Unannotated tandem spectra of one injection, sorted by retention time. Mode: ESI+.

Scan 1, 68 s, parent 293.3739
ms2 = [(275.972,0.11),(275.013,0.16),(274.002,0.14),(273.156,0.10),(264.175,0.07),(240.019,0.07),(227.176,0.05),(210.022,0.07),(209.125,0.09),(136.028,1.00)]

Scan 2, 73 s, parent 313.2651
ms2 = [(302.117,0.41),(296.932,0.63),(295.062,0.91),(294.019,0.45),(293.205,0.80),(257.253,0.65),(207.077,0.63),(137.045,0.42),(123.073,1.00),(109.051,0.46)]

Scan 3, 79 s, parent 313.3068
ms2 = [(295.942,0.21),(294.124,0.43),(290.918,0.21),(257.236,0.20),(239.000,0.20),(237.179,0.20),(151.093,0.42),(150.029,1.00),(133.060,0.24),(109.126,0.31)]

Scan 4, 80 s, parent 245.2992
ms2 = [(226.918,0.13),(226.147,0.26),(224.975,0.15),(217.040,0.65),(213.115,0.09),(208.023,0.11),(206.952,0.12),(198.061,0.10),(135.147,0.11),(120.117,1.00)]

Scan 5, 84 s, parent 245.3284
ms2 = [(226.014,0.14),(225.062,0.15),(223.084,0.10),(217.097,0.72),(211.108,0.11),(189.242,0.09),(187.128,0.20),(186.208,0.33),(131.147,0.08),(120.085,1.00)]

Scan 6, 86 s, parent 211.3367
ms2 = [(194.098,0.68),(193.041,0.69),(192.091,0.39),(191.856,1.00),(191.074,0.84),(182.994,0.52),(168.898,0.47),(165.897,0.91),(121.022,0.48),(100.046,0.51)]

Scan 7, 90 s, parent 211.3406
ms2 = [(193.017,1.00),(192.192,0.43),(191.084,0.76),(183.053,0.63),(176.991,0.42),(175.022,0.53),(162.900,0.63),(149.012,0.48),(138.137,0.45),(137.053,0.52)]

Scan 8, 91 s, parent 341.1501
ms2 = [(324.114,0.36),(322.927,0.35),(322.256,1.00),(321.243,0.36),(320.971,0.33),(297.960,0.52),(281.110,0.37),(265.244,0.58),(253.945,0.48),(109.051,0.47)]

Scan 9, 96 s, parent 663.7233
ms2 = [(618.111,0.04),(609.276,0.05),(608.350,0.32),(607.328,1.00),(552.281,0.30),(551.279,0.62),(497.130,0.06),(496.398,0.06),(496.229,0.14),(495.241,0.27)]

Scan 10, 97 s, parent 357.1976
ms2 = [(339.954,0.43),(339.242,0.54),(339.042,0.74),(338.102,0.56),(337.234,0.31),(265.282,0.47),(251.097,0.45),(207.141,0.42),(145.056,0.49),(133.069,1.00)]

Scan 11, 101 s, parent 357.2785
ms2 = [(340.151,0.38),(339.032,0.76),(279.241,0.26),(265.141,0.36),(263.143,0.28),(251.084,0.30),(206.907,0.44),(195.165,0.43),(145.020,1.00),(134.103,0.26)]

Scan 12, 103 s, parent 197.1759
ms2 = [(178.977,1.00),(177.976,0.06),(176.898,0.22),(169.034,0.16),(160.981,0.09),(153.193,0.07),(152.981,0.13),(151.053,0.16),(137.990,0.07),(133.116,0.05)]

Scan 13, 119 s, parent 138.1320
ms2 = [(121.117,0.27),(120.999,1.00)]

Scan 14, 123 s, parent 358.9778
ms2 = [(342.240,0.02),(341.273,0.16),(339.311,0.02),(313.107,0.02),(181.069,0.05),(180.042,1.00),(177.065,0.02),(138.065,0.06),(133.149,0.02),(121.070,0.12)]

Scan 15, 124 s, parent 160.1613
ms2 = [(149.924,0.93),(141.884,0.98),(139.864,0.13),(136.073,0.26),(117.959,0.61),(114.970,1.00),(107.963,0.18)]

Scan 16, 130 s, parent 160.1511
ms2 = [(141.910,1.00),(141.000,0.26),(139.928,0.31),(114.840,0.12)]

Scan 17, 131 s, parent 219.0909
ms2 = [(202.998,0.01),(202.004,0.26),(201.047,0.34),(177.092,0.02),(173.116,0.02),(161.018,0.03),(160.028,1.00),(159.011,0.01)]

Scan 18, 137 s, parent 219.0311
ms2 = [(215.960,0.02),(202.139,0.03),(201.996,0.18),(201.052,0.21),(191.151,0.02),(190.060,0.02),(178.084,0.02),(177.125,0.03),(161.080,0.03),(160.061,1.00)]

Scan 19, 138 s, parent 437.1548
ms2 = [(421.115,0.40),(420.133,0.53),(418.215,0.40),(414.210,0.47),(376.191,0.73),(359.743,0.49),(322.089,0.47),(316.710,0.65),(300.303,0.37),(219.066,1.00)]

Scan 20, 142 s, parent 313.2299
ms2 = [(295.093,1.00),(292.952,0.49),(281.193,0.34),(257.292,0.44),(225.142,0.40),(195.146,0.34),(149.986,0.36),(146.835,0.35),(145.119,0.48),(109.077,0.96)]

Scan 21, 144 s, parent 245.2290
ms2 = [(227.033,0.09),(225.898,0.09),(222.212,0.11),(217.074,0.65),(215.161,0.10),(200.865,0.09),(200.110,0.11),(197.036,0.13),(186.155,0.10),(120.090,1.00)]

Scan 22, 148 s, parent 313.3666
ms2 = [(311.803,0.43),(296.882,0.53),(295.958,0.43),(294.027,0.78),(257.323,0.85),(145.085,1.00),(137.115,0.51),(133.071,0.84),(123.112,0.61),(109.022,0.46)]

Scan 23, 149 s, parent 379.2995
ms2 = [(363.070,0.43),(361.133,0.73),(360.194,1.00),(359.037,0.89),(343.150,0.51),(339.115,0.41),(334.112,0.63),(317.962,0.45),(266.022,0.44),(262.189,0.41)]

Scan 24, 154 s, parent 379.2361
ms2 = [(376.899,0.36),(366.265,0.37),(362.033,1.00),(334.077,0.89),(332.111,0.46),(293.002,0.57),(252.957,0.60),(251.105,0.42),(197.022,0.47),(195.012,0.66)]

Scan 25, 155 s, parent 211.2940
ms2 = [(194.053,0.37),(191.902,0.17),(191.052,1.00),(183.136,0.88),(168.934,0.09),(149.084,0.19),(138.084,0.07),(127.052,0.12),(120.991,0.08),(107.084,0.18)]

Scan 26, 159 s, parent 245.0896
ms2 = [(233.084,0.11),(227.086,0.23),(226.065,0.43),(225.019,0.12),(217.074,1.00),(216.092,0.12),(214.996,0.49),(177.022,0.17),(165.052,0.13),(120.082,0.91)]

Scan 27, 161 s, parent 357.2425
ms2 = [(339.309,0.33),(338.003,0.29),(337.198,0.29),(313.108,0.26),(252.098,0.28),(251.092,0.34),(207.114,0.31),(195.002,0.26),(145.070,0.47),(133.047,1.00)]

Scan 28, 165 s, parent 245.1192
ms2 = [(239.866,0.10),(228.056,0.10),(227.139,0.28),(217.107,0.68),(215.078,0.39),(186.143,0.53),(185.046,0.16),(183.084,0.13),(165.991,0.12),(120.105,1.00)]

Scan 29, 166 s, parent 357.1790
ms2 = [(339.286,0.46),(338.113,0.24),(337.273,0.34),(313.817,0.26),(269.213,0.38),(251.103,0.44),(207.016,0.26),(195.135,0.28),(145.098,0.69),(133.054,1.00)]

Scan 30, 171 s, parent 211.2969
ms2 = [(191.990,0.18),(191.003,0.36),(183.225,0.40),(174.811,0.30),(166.969,1.00),(166.139,0.19),(162.964,0.13),(149.008,0.44),(145.946,0.07),(134.990,0.07)]

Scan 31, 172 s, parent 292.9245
ms2 = [(275.223,0.07),(274.092,0.07),(273.043,0.08),(233.047,0.09),(232.026,0.18),(183.038,0.05),(178.017,0.20),(162.941,0.04),(131.107,1.00),(114.059,0.23)]

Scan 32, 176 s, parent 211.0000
ms2 = [(195.087,0.07),(193.016,0.24),(190.964,0.08),(176.984,0.13),(169.072,0.05),(168.100,0.40),(167.068,0.18),(152.054,0.12),(151.061,1.00),(126.991,0.05)]

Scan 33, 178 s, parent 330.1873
ms2 = [(313.159,0.71),(312.033,0.80),(311.193,0.08),(237.196,0.09),(218.065,0.15),(208.053,0.08),(204.005,0.11),(153.023,0.10),(152.058,1.00),(134.068,0.26)]

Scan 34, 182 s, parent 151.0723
ms2 = [(148.989,0.04),(131.958,0.02),(130.924,0.39),(121.107,1.00),(107.070,0.08)]

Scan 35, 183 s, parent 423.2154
ms2 = [(406.158,0.28),(405.148,0.32),(404.088,1.00),(403.301,0.14),(390.095,0.25),(387.055,0.14),(379.152,0.22),(377.956,0.11),(376.158,0.10),(350.004,0.13)]

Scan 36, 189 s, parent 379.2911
ms2 = [(371.241,0.28),(362.043,0.43),(361.020,0.49),(360.059,0.41),(359.734,0.26),(329.928,0.28),(317.694,0.31),(268.035,1.00),(262.173,0.33),(193.909,0.34)]

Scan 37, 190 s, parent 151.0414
ms2 = [(131.897,0.47),(130.976,1.00),(121.116,0.59),(108.145,0.14),(107.103,0.78)]

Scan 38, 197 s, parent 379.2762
ms2 = [(361.200,0.47),(360.116,1.00),(359.044,0.33),(294.069,0.83),(286.984,0.35),(286.044,0.32),(268.085,0.35),(262.059,0.46),(248.095,0.38),(193.954,0.47)]

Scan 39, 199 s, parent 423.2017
ms2 = [(406.192,0.40),(405.079,0.42),(404.135,1.00),(403.046,0.35),(387.026,0.29),(379.190,0.21),(361.970,0.22),(331.065,0.19),(323.080,0.23),(239.049,0.14)]

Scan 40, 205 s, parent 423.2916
ms2 = [(418.022,0.23),(405.884,0.33),(405.120,0.49),(404.139,0.55),(387.105,0.41),(379.111,1.00),(377.189,0.22),(365.034,0.37),(361.002,0.24),(250.017,0.26)]

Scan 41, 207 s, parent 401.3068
ms2 = [(357.170,0.45),(313.121,0.58),(295.088,0.47),(251.088,0.56),(207.105,0.32),(195.106,0.34),(189.005,0.45),(177.059,0.37),(145.056,0.59),(133.089,1.00)]

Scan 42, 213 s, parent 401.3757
ms2 = [(357.162,0.53),(313.159,0.66),(295.125,0.40),(251.055,0.52),(207.056,0.49),(195.080,0.53),(189.047,0.32),(177.055,0.37),(145.060,0.73),(133.077,1.00)]

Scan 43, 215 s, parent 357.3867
ms2 = [(339.084,0.17),(313.104,0.33),(269.096,0.23),(251.087,0.47),(207.047,0.30),(195.023,0.20),(189.024,0.19),(177.047,0.27),(145.048,0.72),(133.067,1.00)]

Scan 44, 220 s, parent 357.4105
ms2 = [(339.146,0.19),(313.072,0.32),(295.125,0.22),(269.072,0.18),(251.112,0.33),(207.065,0.24),(195.071,0.18),(189.042,0.30),(145.053,0.42),(133.066,1.00)]

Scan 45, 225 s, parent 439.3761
ms2 = [(422.162,0.33),(421.241,0.31),(420.909,0.36),(420.124,0.27),(419.973,0.56),(395.080,1.00),(377.931,0.31),(377.096,0.27),(351.106,0.39),(307.016,0.61)]

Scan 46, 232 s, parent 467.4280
ms2 = [(449.267,0.17),(449.099,0.29),(448.133,0.45),(423.160,1.00),(391.957,0.16),(379.111,0.22),(375.209,0.16),(361.005,0.24),(317.114,0.16),(239.036,0.27)]

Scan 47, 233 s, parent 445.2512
ms2 = [(401.206,0.44),(357.154,0.78),(327.092,0.45),(295.114,0.42),(251.094,0.53),(239.081,0.42),(189.038,0.51),(177.057,0.58),(145.064,0.58),(133.078,1.00)]

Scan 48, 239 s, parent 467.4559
ms2 = [(450.219,0.13),(449.219,0.10),(445.022,0.10),(432.054,0.13),(424.172,0.09),(423.187,1.00),(405.147,0.13),(379.200,0.14),(361.367,0.19),(352.115,0.09)]

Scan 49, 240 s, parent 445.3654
ms2 = [(401.164,0.86),(357.150,0.79),(339.122,0.31),(295.088,0.46),(251.082,0.40),(215.060,0.45),(189.031,0.51),(177.029,0.48),(145.084,0.42),(133.059,1.00)]

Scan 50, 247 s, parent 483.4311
ms2 = [(412.005,0.37),(410.917,0.33),(371.327,0.34),(370.027,1.00),(254.040,0.42),(253.025,0.84),(252.027,0.33),(251.003,0.43),(229.045,0.56),(171.084,0.35)]

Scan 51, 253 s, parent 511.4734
ms2 = [(493.944,0.39),(493.242,0.27),(468.303,0.15),(467.158,1.00),(466.885,0.15),(423.118,0.24),(405.182,0.26),(379.305,0.22),(211.147,0.16),(196.959,0.20)]

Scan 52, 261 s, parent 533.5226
ms2 = [(489.148,0.42),(445.235,1.00),(339.178,0.40),(295.136,0.66),(283.100,0.43),(239.098,0.70),(221.118,0.46),(215.103,0.89),(189.079,0.51),(177.110,0.63)]

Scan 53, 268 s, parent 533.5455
ms2 = [(489.167,0.78),(445.217,0.86),(400.914,0.49),(339.034,0.42),(327.073,0.37),(283.100,1.00),(265.092,0.41),(207.046,0.42),(177.043,0.75),(171.075,0.71)]

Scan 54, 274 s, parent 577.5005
ms2 = [(533.256,0.97),(489.198,1.00),(427.210,0.32),(383.171,0.34),(339.135,0.50),(327.252,0.43),(283.147,0.62),(221.072,0.35),(215.026,0.59),(177.066,0.86)]

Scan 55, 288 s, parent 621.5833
ms2 = [(587.188,0.33),(577.241,0.56),(533.231,1.00),(527.161,0.28),(383.185,0.23),(371.183,0.28),(295.147,0.31),(283.135,0.57),(221.011,0.41),(215.061,0.37)]

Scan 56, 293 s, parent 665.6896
ms2 = [(631.214,0.31),(621.257,0.43),(608.340,0.26),(577.192,1.00),(471.217,0.64),(427.147,0.32),(283.116,0.46),(259.032,0.28),(215.017,0.37),(195.037,0.27)]

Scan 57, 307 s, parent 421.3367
ms2 = [(399.178,0.51),(383.160,0.33),(377.203,0.68),(371.204,0.42),(327.094,0.46),(258.085,0.60),(236.095,0.52),(214.085,0.57),(177.088,0.49),(133.046,1.00)]

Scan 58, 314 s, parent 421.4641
ms2 = [(404.103,0.40),(403.056,1.00),(383.172,0.35),(377.155,0.37),(327.197,0.33),(258.055,0.44),(251.973,0.35),(236.047,0.58),(177.102,0.65),(133.034,0.47)]

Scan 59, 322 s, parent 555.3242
ms2 = [(539.081,0.17),(538.189,0.18),(537.293,0.12),(537.025,0.37),(536.141,0.21),(511.248,0.19),(467.021,0.12),(419.034,0.11),(388.078,1.00),(369.147,0.11)]

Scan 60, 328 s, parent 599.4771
ms2 = [(581.100,0.07),(557.142,0.07),(555.162,0.19),(537.143,0.06),(467.174,0.07),(441.653,0.08),(337.226,0.08),(336.987,0.11),(336.068,1.00),(251.966,0.07)]

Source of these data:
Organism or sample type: Fungi
MS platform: amaZon X
Preparation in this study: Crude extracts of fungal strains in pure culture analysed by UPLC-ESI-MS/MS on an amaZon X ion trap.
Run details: setting: root endosphere isolate; method: UPLC-ESI-MS/MS, amaZon X; material: crude extract of pure fungal culture
Data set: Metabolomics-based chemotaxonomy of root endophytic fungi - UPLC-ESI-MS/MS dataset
